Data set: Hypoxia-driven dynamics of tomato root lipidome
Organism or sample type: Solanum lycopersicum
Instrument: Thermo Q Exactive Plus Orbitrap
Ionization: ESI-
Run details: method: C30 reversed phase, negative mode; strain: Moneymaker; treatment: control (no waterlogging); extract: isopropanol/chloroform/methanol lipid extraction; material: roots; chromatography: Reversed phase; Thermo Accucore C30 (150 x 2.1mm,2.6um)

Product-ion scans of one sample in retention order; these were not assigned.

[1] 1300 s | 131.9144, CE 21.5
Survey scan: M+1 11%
peakList = {71.2067: 43, 71.2105: 69, 99.9242: 100, 100.9321: 61, 115.9193: 999}

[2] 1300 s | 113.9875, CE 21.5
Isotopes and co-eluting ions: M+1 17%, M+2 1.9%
peakList = {68.9942: 999, 69.9975: 844, 97.9300: 43, 113.9874: 165}

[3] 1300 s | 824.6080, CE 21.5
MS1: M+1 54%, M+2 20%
peakList = {100.9321: 145, 115.9193: 423, 158.9744: 999}

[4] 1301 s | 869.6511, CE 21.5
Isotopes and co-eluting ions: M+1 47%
peakList = {69.9431: 999, 69.9475: 365, 170.7950: 116, 178.9584: 125, 351.7251: 124, 387.4749: 113, 488.6775: 127, 731.1204: 151}

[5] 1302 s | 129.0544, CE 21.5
peakList = {85.0280: 999, 90.1258: 421, 101.0228: 410}

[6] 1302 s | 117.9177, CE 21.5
peakList = {99.9243: 999, 100.9245: 135, 117.9177: 343}

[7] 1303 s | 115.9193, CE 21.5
peakList = {70.8790: 6, 70.8833: 16, 99.9243: 105, 115.9193: 999}

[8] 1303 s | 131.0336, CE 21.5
peakList = {87.0436: 959, 99.9246: 469, 113.9247: 999, 131.0339: 443}

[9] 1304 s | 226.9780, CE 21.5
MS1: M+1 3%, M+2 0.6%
peakList = {68.9942: 76, 112.9842: 999}

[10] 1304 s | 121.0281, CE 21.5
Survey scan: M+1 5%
peakList = {59.9486: 27, 75.9078: 27, 121.0281: 999}

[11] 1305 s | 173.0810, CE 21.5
peakList = {59.0122: 68, 111.0800: 497, 115.9191: 67, 116.9268: 61, 129.0904: 59, 129.8782: 129, 173.0808: 999}

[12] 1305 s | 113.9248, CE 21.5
peakList = {68.9942: 999, 69.9976: 832, 70.9172: 55, 70.9214: 87, 97.9299: 74, 113.9248: 546}

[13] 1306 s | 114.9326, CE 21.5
peakList = {56.9594: 41, 68.9942: 597, 70.0012: 472, 75.9155: 41, 97.9299: 101, 99.9244: 535, 114.9327: 999}

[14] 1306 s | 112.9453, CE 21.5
peakList = {68.9942: 999}

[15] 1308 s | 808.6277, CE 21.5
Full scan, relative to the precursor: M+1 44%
peakList = {68.9942: 104, 112.9842: 999}

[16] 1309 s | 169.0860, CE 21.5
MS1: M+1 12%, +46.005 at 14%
peakList = {71.0487: 104, 72.0393: 72, 74.9737: 66, 125.0594: 106, 125.0958: 999, 169.0859: 389}

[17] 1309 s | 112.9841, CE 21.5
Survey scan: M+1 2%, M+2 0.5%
peakList = {68.9942: 999, 112.9842: 99}

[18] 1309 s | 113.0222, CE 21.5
peakList = {68.9942: 999}

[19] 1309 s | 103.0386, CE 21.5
peakList = {57.0331: 999, 59.0487: 189, 83.9660: 96, 100.9247: 279, 103.0383: 269}

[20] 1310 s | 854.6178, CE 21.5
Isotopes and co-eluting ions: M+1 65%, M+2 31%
peakList = {100.9322: 177, 115.9194: 345, 158.9744: 999, 279.2328: 130}

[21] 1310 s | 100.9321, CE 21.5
peakList = {73.9206: 10, 100.9321: 999}

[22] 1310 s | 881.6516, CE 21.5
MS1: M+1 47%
peakList = {71.2043: 513, 71.2067: 613, 71.2108: 999, 73.1200: 327, 165.1859: 354, 380.0529: 375, 606.4305: 399}

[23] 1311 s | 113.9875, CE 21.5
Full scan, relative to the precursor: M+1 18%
peakList = {68.9942: 999, 69.9976: 851, 97.9299: 47, 113.9874: 224}

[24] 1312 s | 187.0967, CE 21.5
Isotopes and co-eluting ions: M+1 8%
peakList = {99.9240: 38, 125.0959: 483, 136.1381: 26, 142.8970: 94, 143.8976: 154, 158.8921: 117, 159.8925: 205, 169.0861: 55, 187.0967: 999}

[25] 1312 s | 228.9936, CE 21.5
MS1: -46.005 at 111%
peakList = {52.9461: 147, 112.9840: 478, 114.9886: 196, 154.0503: 160, 182.9877: 946, 196.9146: 999, 200.8526: 150}

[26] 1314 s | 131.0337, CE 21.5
peakList = {51.9067: 279, 57.0263: 254, 67.1007: 279, 85.0646: 353, 87.0437: 999, 99.9245: 342, 113.9247: 991, 131.0336: 559}

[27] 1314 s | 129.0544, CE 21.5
peakList = {67.9819: 578, 74.9818: 520, 85.0279: 999, 94.0202: 536, 121.8880: 507, 129.0542: 605}

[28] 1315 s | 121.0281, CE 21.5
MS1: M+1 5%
peakList = {57.0655: 30, 94.0281: 27, 121.0281: 999}

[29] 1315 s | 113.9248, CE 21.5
peakList = {68.9942: 999, 69.9976: 858, 113.9248: 289}

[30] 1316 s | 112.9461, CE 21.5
peakList = {68.9942: 999}
